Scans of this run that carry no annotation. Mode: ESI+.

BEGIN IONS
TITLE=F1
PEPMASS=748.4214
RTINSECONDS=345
279.170 100
171.112 69
300.153 54
442.266 38
470.258 37
334.139 34
129.102 34
120.080 34
284.194 33
143.115 32
255.136 31
187.071 29
132.101 28
244.096 28
313.222 27
357.175 27
159.090 27
136.076 26
END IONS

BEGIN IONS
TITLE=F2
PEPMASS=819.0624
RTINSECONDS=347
129.102 100
120.080 80
240.133 48
226.118 46
136.075 41
315.165 37
226.155 35
209.090 31
318.167 28
110.070 22
372.188 20
199.109 20
169.099 19
198.120 19
187.069 19
201.122 19
159.076 19
171.113 19
END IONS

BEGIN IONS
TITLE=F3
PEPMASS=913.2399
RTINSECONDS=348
129.102 100
215.140 98
136.074 84
120.079 67
197.130 65
187.142 64
310.210 55
159.089 47
211.142 44
201.126 41
173.090 37
231.110 37
110.070 36
244.094 34
229.095 33
326.177 32
216.141 32
387.181 31
END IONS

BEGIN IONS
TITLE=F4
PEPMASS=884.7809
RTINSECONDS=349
129.102 100
136.075 51
826.404 37
120.080 34
212.103 31
645.653 30
334.159 27
298.134 27
226.121 27
227.106 25
384.202 24
283.138 24
215.142 23
315.165 23
104.055 22
247.126 22
826.901 21
761.896 21
END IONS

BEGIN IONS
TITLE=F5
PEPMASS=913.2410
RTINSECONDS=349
129.102 100
201.122 67
136.075 59
213.083 58
187.145 57
120.079 52
159.093 47
242.185 44
155.080 41
215.137 38
227.105 38
130.103 38
183.149 37
560.283 34
376.175 33
286.134 31
197.127 28
909.496 28
END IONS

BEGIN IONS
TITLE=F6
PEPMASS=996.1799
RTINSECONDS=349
129.102 100
315.167 99
643.864 61
643.363 61
120.081 52
600.292 45
201.123 38
136.076 37
226.116 36
240.131 35
183.148 35
572.304 31
372.185 31
443.261 30
346.177 29
276.168 29
644.357 26
316.169 25
END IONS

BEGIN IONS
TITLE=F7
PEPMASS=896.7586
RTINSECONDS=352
129.101 100
643.357 54
315.165 47
120.081 43
643.857 31
865.402 27
240.131 27
136.075 26
201.122 25
226.121 23
226.154 21
601.280 21
572.309 20
227.101 19
183.148 19
198.123 18
362.136 17
213.085 17
END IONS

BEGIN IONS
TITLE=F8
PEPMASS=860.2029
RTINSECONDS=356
129.103 100
120.081 87
136.074 56
110.072 25
183.147 25
245.077 24
186.119 24
185.090 23
159.089 22
243.133 22
171.110 21
187.138 20
169.096 19
466.253 19
130.052 19
181.094 19
197.130 18
204.083 18
END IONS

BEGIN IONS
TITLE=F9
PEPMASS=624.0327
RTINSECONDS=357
622.029 100
540.005 11
477.989 5
558.015 4
624.032 3
455.987 3
475.993 3
393.970 3
413.977 2
415.970 2
331.953 2
541.007 2
289.942 1
457.981 1
END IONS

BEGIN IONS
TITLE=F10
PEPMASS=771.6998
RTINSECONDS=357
355.156 100
247.076 75
129.102 74
226.116 53
136.076 49
120.079 46
199.110 38
126.056 33
219.078 33
356.159 31
231.093 30
244.130 30
606.303 28
213.084 27
700.302 26
204.085 26
110.070 25
191.084 24
END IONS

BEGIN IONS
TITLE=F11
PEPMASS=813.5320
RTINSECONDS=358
120.081 100
129.102 73
201.122 28
214.115 27
110.070 25
136.077 25
143.116 21
315.165 18
197.126 17
226.117 16
148.060 16
103.054 16
171.110 16
231.119 15
200.135 15
167.079 15
295.140 14
643.362 14
END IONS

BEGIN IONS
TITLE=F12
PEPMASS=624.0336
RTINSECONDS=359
622.029 100
540.004 11
477.988 5
558.014 4
475.991 3
455.986 2
393.969 2
624.030 2
413.976 2
415.971 2
331.953 2
541.008 1
351.960 1
289.942 1
END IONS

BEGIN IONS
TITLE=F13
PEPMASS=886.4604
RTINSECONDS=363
227.176 100
129.101 85
199.179 60
326.240 56
136.075 52
120.080 51
226.157 38
228.177 36
159.091 33
159.110 31
169.132 29
215.104 27
199.139 26
141.101 26
185.162 26
195.110 25
185.092 25
316.131 25
END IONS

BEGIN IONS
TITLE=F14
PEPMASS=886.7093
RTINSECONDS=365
136.075 100
129.103 100
120.079 66
227.175 62
199.178 56
326.243 51
159.090 35
110.071 30
228.180 29
199.143 28
226.154 28
227.098 27
471.329 27
204.084 27
187.067 26
143.079 25
184.107 25
201.121 24
END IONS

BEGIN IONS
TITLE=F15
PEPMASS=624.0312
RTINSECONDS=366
622.029 100
540.005 13
477.988 5
558.016 4
393.969 4
475.992 3
455.986 3
624.034 2
413.976 2
331.954 2
541.007 2
415.972 2
290.927 1
353.953 1
END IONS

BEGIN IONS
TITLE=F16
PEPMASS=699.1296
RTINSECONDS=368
129.102 100
280.139 88
393.228 55
110.072 48
132.104 41
159.088 40
183.109 38
365.224 33
197.128 30
469.737 30
251.147 29
141.101 29
195.070 29
136.075 28
186.088 28
120.081 28
240.137 28
143.116 27
END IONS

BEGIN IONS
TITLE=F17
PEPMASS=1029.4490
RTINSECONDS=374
120.082 100
376.172 43
229.102 32
341.149 32
201.108 28
217.085 22
489.259 21
230.114 19
272.109 19
159.094 17
270.112 17
153.103 16
110.073 15
898.474 15
129.104 15
191.120 15
763.919 15
213.089 14
END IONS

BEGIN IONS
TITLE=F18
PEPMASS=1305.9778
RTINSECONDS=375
159.093 100
278.116 30
250.120 26
392.160 22
244.097 18
130.067 17
132.081 16
201.127 15
160.096 15
136.077 14
187.109 13
718.356 12
272.179 11
505.245 11
300.174 11
262.105 10
619.291 9
229.120 9
END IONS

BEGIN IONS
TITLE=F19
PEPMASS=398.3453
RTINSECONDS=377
398.346 100
115.962 15
116.971 10
119.953 10
270.923 9
336.999 8
300.810 8
227.035 7
334.934 7
146.955 7
204.977 7
274.790 7
278.968 7
316.984 7
159.975 7
328.846 7
98.963 7
118.099 7
END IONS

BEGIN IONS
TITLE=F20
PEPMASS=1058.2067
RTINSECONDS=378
411.188 100
524.273 60
129.103 48
215.139 47
342.168 41
1016.026 40
1016.522 39
429.200 38
412.190 33
201.118 31
110.071 29
120.082 26
800.376 26
613.313 26
159.095 25
213.088 24
542.282 23
799.387 23
END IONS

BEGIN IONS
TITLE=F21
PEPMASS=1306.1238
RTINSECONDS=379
159.093 100
130.066 21
227.068 15
278.115 14
251.104 14
136.077 13
250.120 13
244.096 12
132.083 12
160.096 12
120.081 11
201.125 10
262.103 10
272.176 9
187.107 9
170.060 9
392.160 8
718.352 8
END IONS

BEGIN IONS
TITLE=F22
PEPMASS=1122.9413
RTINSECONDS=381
120.082 100
229.100 92
376.169 70
341.149 67
489.255 64
261.162 58
217.083 55
272.107 50
270.109 45
230.111 44
214.084 41
191.118 36
189.090 35
400.148 35
201.106 35
237.123 35
461.256 34
215.137 32
END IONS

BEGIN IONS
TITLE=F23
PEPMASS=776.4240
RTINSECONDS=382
185.128 100
129.102 93
316.169 83
120.080 52
157.133 46
299.175 45
104.052 42
217.136 36
201.121 36
242.147 34
300.154 28
240.133 27
514.311 26
159.089 25
245.133 25
102.056 25
317.172 23
136.074 21
END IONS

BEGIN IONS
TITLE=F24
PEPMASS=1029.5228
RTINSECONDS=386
120.080 100
129.103 40
341.146 34
272.104 34
191.112 32
237.124 31
153.103 31
270.108 28
159.090 28
229.102 28
376.172 27
110.071 26
217.079 25
201.121 25
104.051 22
715.371 21
214.153 21
489.253 21
END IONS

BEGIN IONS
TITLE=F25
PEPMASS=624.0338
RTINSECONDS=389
622.030 100
540.006 12
477.988 5
558.015 4
393.971 3
475.994 3
455.987 2
415.973 2
624.035 2
413.976 2
331.953 2
351.960 2
541.007 2
269.937 1
289.943 1
END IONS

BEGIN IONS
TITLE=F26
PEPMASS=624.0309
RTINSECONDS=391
622.030 100
540.006 11
477.988 4
558.016 4
475.993 3
393.970 2
455.986 2
624.032 2
331.953 2
413.977 2
415.972 2
541.009 1
351.960 1
END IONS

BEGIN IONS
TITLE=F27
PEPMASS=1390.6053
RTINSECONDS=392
129.102 100
284.123 96
120.080 80
225.099 80
136.077 60
189.122 39
656.595 34
730.891 29
731.154 27
913.149 27
246.180 26
285.126 25
684.612 24
974.173 24
143.119 24
302.207 23
110.071 22
369.215 22
END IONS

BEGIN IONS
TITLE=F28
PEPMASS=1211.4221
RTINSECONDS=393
120.080 100
136.075 91
129.102 70
284.124 70
189.123 40
183.151 36
684.863 27
226.120 26
110.071 25
656.337 24
226.152 24
397.207 23
143.118 23
132.101 23
201.123 23
240.099 22
266.162 22
581.292 22
END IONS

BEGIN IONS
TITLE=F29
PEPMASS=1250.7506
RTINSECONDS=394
129.102 100
225.098 90
120.081 86
136.076 54
189.122 46
226.117 41
282.118 35
284.123 32
380.144 25
227.104 24
110.072 22
246.179 22
197.101 21
208.073 21
656.583 20
531.314 20
217.136 19
226.155 19
END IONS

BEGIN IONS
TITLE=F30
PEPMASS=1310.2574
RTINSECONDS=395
120.080 100
129.102 81
136.075 69
284.123 63
189.123 32
132.102 28
875.120 25
110.071 24
685.349 24
249.158 23
247.106 22
913.151 22
685.109 21
191.118 20
143.118 20
203.106 20
713.130 20
730.888 20
END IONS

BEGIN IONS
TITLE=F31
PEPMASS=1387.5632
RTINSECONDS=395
129.102 100
136.076 90
284.122 82
120.081 79
189.123 66
225.099 44
684.865 41
912.810 40
219.111 34
656.589 30
132.101 29
201.123 29
226.117 28
143.116 28
780.708 28
649.849 28
240.098 28
266.159 27
END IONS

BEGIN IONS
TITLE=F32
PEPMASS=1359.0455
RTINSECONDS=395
129.102 100
120.081 97
136.076 89
284.122 75
189.122 66
129.065 31
141.102 31
143.118 30
219.115 29
226.119 28
875.129 27
132.101 27
730.889 26
266.160 25
226.154 25
973.858 25
110.071 25
713.387 24
END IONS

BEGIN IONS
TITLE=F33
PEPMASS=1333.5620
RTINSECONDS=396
120.080 100
136.075 91
284.124 60
129.101 54
684.858 49
110.071 35
189.125 31
649.593 31
875.112 30
211.143 25
913.142 25
266.160 25
685.101 23
656.589 23
657.089 23
731.139 22
191.116 21
201.123 21
END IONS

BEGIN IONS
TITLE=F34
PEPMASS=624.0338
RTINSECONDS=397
622.030 100
540.005 14
558.016 5
477.988 5
393.970 3
455.986 3
475.993 3
413.976 3
624.034 2
415.971 2
331.953 2
541.009 2
351.960 1
END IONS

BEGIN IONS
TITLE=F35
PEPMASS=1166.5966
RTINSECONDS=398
129.102 100
120.080 81
136.075 58
284.122 40
110.071 30
684.612 30
211.142 28
656.839 28
189.125 26
226.156 26
201.121 23
649.595 23
191.119 22
183.147 21
121.083 20
684.863 20
226.119 20
325.187 20
END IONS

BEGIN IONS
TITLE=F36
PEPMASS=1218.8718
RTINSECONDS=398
120.080 100
129.102 61
136.075 55
284.123 55
656.590 41
189.123 40
684.860 39
397.207 32
110.071 29
191.119 25
183.112 21
581.283 21
183.148 21
632.074 21
226.153 20
603.549 20
219.112 20
217.131 19
END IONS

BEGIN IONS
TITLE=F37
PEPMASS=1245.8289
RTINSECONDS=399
129.102 100
120.080 88
284.124 63
136.075 60
369.212 31
656.586 28
189.122 26
132.102 23
684.867 22
397.206 22
231.098 20
324.132 20
239.121 19
226.152 19
110.071 19
137.081 19
219.114 18
159.078 18
END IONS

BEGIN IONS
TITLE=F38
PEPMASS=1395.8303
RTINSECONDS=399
120.081 100
136.075 94
129.101 94
284.124 71
189.122 52
219.112 47
143.117 40
211.144 39
684.861 39
249.157 35
684.608 34
226.153 34
731.145 34
226.116 33
912.811 33
730.896 33
110.071 33
169.098 33
END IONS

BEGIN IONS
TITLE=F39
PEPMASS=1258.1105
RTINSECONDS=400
120.080 100
136.075 89
129.102 82
284.124 82
110.071 56
189.123 40
219.110 36
226.157 32
201.124 30
132.100 29
684.856 26
685.614 25
730.893 25
143.119 24
137.077 24
217.130 24
874.784 23
169.096 22
END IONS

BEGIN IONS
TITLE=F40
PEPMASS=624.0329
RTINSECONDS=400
622.030 100
540.006 11
477.989 5
558.016 4
455.987 3
393.970 2
475.993 2
624.033 2
413.976 2
331.955 2
415.973 1
541.008 1
351.960 1
END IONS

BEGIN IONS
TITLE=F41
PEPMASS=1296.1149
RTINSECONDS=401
120.080 100
129.101 83
284.122 81
189.124 79
685.110 40
136.075 39
132.101 36
656.342 36
684.860 34
219.114 31
656.592 30
185.128 30
649.347 29
912.834 29
110.072 28
875.121 27
245.079 26
364.161 24
END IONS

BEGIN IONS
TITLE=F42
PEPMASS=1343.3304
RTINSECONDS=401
120.080 100
136.076 63
284.123 58
129.101 48
110.070 34
684.865 33
189.121 32
913.154 26
656.336 24
132.103 21
143.118 19
183.146 19
185.091 19
200.102 18
785.936 18
912.813 18
347.175 18
212.138 17
END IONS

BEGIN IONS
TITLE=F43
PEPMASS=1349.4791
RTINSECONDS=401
136.075 100
120.080 77
129.101 75
284.122 64
189.125 37
110.073 33
240.101 33
347.171 33
132.103 32
355.195 31
101.070 30
231.131 30
804.389 29
183.150 29
912.498 28
397.206 28
684.605 28
191.120 28
END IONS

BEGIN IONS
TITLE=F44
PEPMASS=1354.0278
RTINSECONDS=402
120.082 100
136.078 83
284.129 63
129.104 51
143.117 38
189.125 37
141.103 35
684.870 34
200.106 32
110.073 31
685.121 30
226.124 26
684.617 26
913.153 23
912.485 23
242.153 22
731.142 22
201.125 22
END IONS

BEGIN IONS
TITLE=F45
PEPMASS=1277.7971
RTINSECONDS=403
120.082 100
136.077 77
129.104 56
284.128 42
110.072 36
132.103 32
656.365 30
685.121 28
185.128 27
213.162 24
185.093 23
656.848 23
731.404 22
143.120 20
226.119 20
200.106 20
217.088 20
684.871 19
END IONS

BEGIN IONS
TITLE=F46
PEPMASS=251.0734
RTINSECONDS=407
149.023 100
130.013 19
139.015 15
195.012 14
121.028 14
203.996 11
212.007 11
167.997 11
225.003 10
150.976 10
186.009 10
240.968 10
177.001 9
225.962 9
140.991 9
122.973 8
196.973 8
165.996 8
END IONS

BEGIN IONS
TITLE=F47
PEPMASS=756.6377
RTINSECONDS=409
129.101 100
120.080 60
136.075 56
159.090 55
110.072 53
130.063 28
186.123 28
156.075 19
240.133 19
199.108 18
185.091 18
284.124 17
183.151 17
143.118 17
201.123 16
213.087 16
166.058 16
215.140 15
END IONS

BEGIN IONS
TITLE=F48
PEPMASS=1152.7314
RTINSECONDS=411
136.075 100
120.081 69
685.106 53
284.123 50
129.102 45
138.056 42
129.066 41
242.153 41
203.103 40
110.071 39
213.156 36
240.096 33
649.592 32
168.064 31
132.100 31
215.138 30
245.075 29
102.055 28
END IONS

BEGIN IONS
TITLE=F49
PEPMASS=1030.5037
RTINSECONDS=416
159.090 100
120.080 69
136.075 46
344.159 36
129.104 36
542.229 33
329.182 31
245.097 29
475.290 28
229.097 28
347.231 27
574.349 25
258.105 25
243.134 24
360.154 24
413.189 24
227.099 23
173.131 22
END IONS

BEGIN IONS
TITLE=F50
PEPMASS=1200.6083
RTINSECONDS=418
244.089 100
357.135 56
120.079 42
470.216 35
246.105 33
357.169 31
229.080 27
129.101 20
571.264 17
199.104 17
133.059 17
136.074 16
159.074 15
227.099 15
201.084 14
319.194 14
235.106 13
216.095 13
END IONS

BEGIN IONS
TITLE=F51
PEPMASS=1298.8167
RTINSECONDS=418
244.088 100
357.136 71
229.077 55
120.079 47
470.217 35
136.074 33
357.167 30
571.263 28
227.100 23
358.138 23
216.092 22
553.250 21
242.145 20
133.058 20
226.120 18
246.106 18
329.145 18
114.053 17
END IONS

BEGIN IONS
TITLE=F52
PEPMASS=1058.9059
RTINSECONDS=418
244.089 100
120.079 69
229.079 51
357.136 47
357.168 46
129.101 35
102.053 35
470.213 34
246.106 34
235.105 28
136.074 26
227.096 26
450.233 24
228.130 22
319.194 22
233.085 21
330.165 20
199.104 20
END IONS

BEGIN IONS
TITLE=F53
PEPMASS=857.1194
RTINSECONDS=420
129.100 100
120.079 82
159.089 82
136.073 53
213.084 23
185.124 17
110.070 16
171.110 16
186.121 14
158.093 13
254.147 13
181.094 13
185.091 13
383.203 13
199.141 13
312.150 12
201.121 12
427.174 12
END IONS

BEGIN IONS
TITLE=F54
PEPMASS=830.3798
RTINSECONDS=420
129.100 100
159.088 70
120.079 57
136.074 36
130.063 24
213.084 24
110.069 17
185.125 15
201.119 14
169.130 13
284.117 13
132.078 13
185.161 12
673.349 12
226.152 11
427.175 11
157.131 10
155.078 10
END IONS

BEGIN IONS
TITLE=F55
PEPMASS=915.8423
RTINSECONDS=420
129.100 100
120.079 69
159.089 65
136.074 34
213.085 23
200.134 19
427.174 19
240.129 18
809.412 18
226.151 17
171.111 17
893.977 17
157.131 17
286.121 17
514.208 16
275.167 16
227.099 16
185.123 15
END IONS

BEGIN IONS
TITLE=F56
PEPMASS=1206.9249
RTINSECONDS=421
129.100 100
120.078 92
244.090 69
159.091 54
284.119 49
357.134 39
136.074 37
514.200 36
110.070 33
897.460 33
894.475 33
141.100 29
229.115 28
427.174 28
155.115 27
470.222 27
200.135 26
197.123 26
END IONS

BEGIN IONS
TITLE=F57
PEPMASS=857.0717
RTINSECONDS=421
129.102 100
120.080 80
159.091 59
136.076 54
213.086 22
201.121 22
130.065 21
226.155 20
155.080 19
169.132 19
284.122 17
215.138 17
254.149 17
197.127 17
110.071 17
374.169 15
130.104 15
258.122 15
END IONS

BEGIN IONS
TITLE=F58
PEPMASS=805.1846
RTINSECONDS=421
129.102 100
159.091 86
120.080 78
136.075 65
130.064 32
132.080 28
213.086 28
110.071 26
160.094 23
226.155 23
155.080 22
186.089 20
185.128 20
141.066 19
185.164 19
171.111 18
169.133 17
341.178 17
END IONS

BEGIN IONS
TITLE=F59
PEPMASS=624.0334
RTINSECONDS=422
622.029 100
540.005 12
477.988 5
558.015 4
475.994 3
393.970 3
415.972 2
455.987 2
541.008 2
624.034 2
331.953 2
413.976 2
289.942 1
END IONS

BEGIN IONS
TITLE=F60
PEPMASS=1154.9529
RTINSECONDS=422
120.080 100
129.102 77
159.093 52
226.121 35
213.086 30
613.280 27
514.219 26
284.125 26
141.103 24
183.110 24
136.074 23
314.179 23
199.107 23
809.425 23
229.120 22
169.098 22
686.413 22
203.084 22
END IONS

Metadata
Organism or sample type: Homo sapiens
Acquired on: maXis
Material: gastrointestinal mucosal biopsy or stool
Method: aqueous extract, maXis
Title: Human dataset
MassIVE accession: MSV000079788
